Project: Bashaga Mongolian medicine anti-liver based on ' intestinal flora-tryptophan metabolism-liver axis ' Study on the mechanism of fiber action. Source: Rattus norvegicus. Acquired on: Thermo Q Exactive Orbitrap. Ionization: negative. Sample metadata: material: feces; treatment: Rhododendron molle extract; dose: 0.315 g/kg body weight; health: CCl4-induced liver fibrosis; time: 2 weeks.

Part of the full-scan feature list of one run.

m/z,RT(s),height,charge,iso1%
374.1042,274,2.2e5,-,-
462.3219,274,2.1e5,-,-
183.1379,274,2.0e5,-,-
469.2260,274,1.9e5,-,-
521.2585,274,1.9e5,-,-
439.1792,274,1.8e5,-,-
909.6074,274,1.8e5,-,-
571.2937,274,1.8e5,-,-
447.2751,274,1.8e5,-,-
910.6119,274,1.7e5,-,-
517.2810,274,1.7e5,-,-
407.1574,274,1.7e5,-,-
485.2570,274,1.6e5,-,-
473.2752,274,1.1e5,-,-
570.1176,274,9.3e4,-,-
529.2473,274,8.9e4,-,-
385.1686,274,8.9e4,-,-
915.4905,276,5.8e5,1,72
492.2573,276,5.7e5,1,31
555.2969,276,5.1e5,-,-
523.2726,276,4.4e5,-,-
873.6074,276,4.4e5,1,60
351.2174,276,4.3e5,-,-
413.1635,276,4.1e5,-,-
135.9697,276,3.8e5,-,-
419.2107,276,3.8e5,-,-
545.2781,276,3.4e5,-,-
293.1393,276,3.3e5,-,-
489.2858,276,3.3e5,-,-
541.2832,276,3.1e5,-,-
585.3094,276,3.0e5,-,-
425.2908,276,3.0e5,-,-
435.2866,276,3.0e5,-,-
361.2018,276,2.9e5,-,-
434.2389,276,2.8e5,-,-
513.2878,276,2.8e5,-,-
587.3248,276,2.7e5,-,-
537.2537,276,2.6e5,-,-
506.3203,276,2.6e5,-,-
333.0896,276,2.5e5,-,-
367.1778,276,2.4e5,-,-
829.5457,276,2.3e5,-,-
543.1815,276,2.0e5,-,-
523.3634,276,2.0e5,-,-
507.2727,276,2.0e5,-,-
441.1941,276,1.8e5,-,-
491.2418,276,1.8e5,-,-
226.8005,276,1.6e5,-,-
545.3143,276,1.6e5,-,-
107.3414,276,1.2e5,-,-
528.3170,278,5.8e5,-,-
547.2936,278,4.9e5,-,-
487.3419,278,4.7e5,1,28
491.1188,278,4.6e5,-,-
615.2818,278,3.4e5,-,-
550.3002,278,3.2e5,-,-
487.2367,278,3.1e5,-,-
505.3531,278,2.5e5,-,-
499.2355,278,2.4e5,-,-
401.1998,278,2.4e5,-,-
433.2219,278,2.4e5,-,-
431.2050,278,2.3e5,-,-
570.1994,278,2.0e5,-,-
448.1949,278,1.4e5,-,-
345.1710,278,1.1e5,-,-
525.2887,280,3.6e5,-,-
329.1060,280,3.1e5,-,-
307.1184,280,2.5e5,-,-
224.8028,280,2.4e5,-,-
403.1893,280,1.9e5,-,-
239.1284,280,1.5e5,-,-
793.3008,280,1.2e5,-,-
557.3139,280,1.2e5,-,-
522.3150,280,8.8e4,-,-
313.2018,280,7.4e4,-,-
465.1947,280,6.9e4,-,-
459.2750,282,4.0e5,-,-
510.3150,282,1.0e5,-,-
527.3583,282,8.7e4,-,-
525.3792,282,5.3e4,-,-
369.0909,285,5.2e5,-,-
449.3268,285,3.5e5,1,47
359.2801,285,3.2e5,-,-
482.2871,285,2.2e5,-,-
406.1899,285,2.1e5,-,-
861.2434,285,2.1e5,-,-
379.2484,285,1.8e5,-,-
589.3023,285,1.6e5,-,-
417.2642,285,1.4e5,-,-
381.1737,285,1.4e5,-,-
394.2443,285,1.2e5,-,-
313.1217,285,1.1e5,-,-
553.2470,285,6.0e4,-,-
211.1332,287,4.7e5,-,-
329.0689,287,3.8e5,-,-
631.3481,287,3.5e5,-,-
346.0591,287,3.5e5,-,-
167.1431,287,3.1e5,-,-
526.2471,287,2.6e5,-,-
393.2645,287,1.3e5,-,-
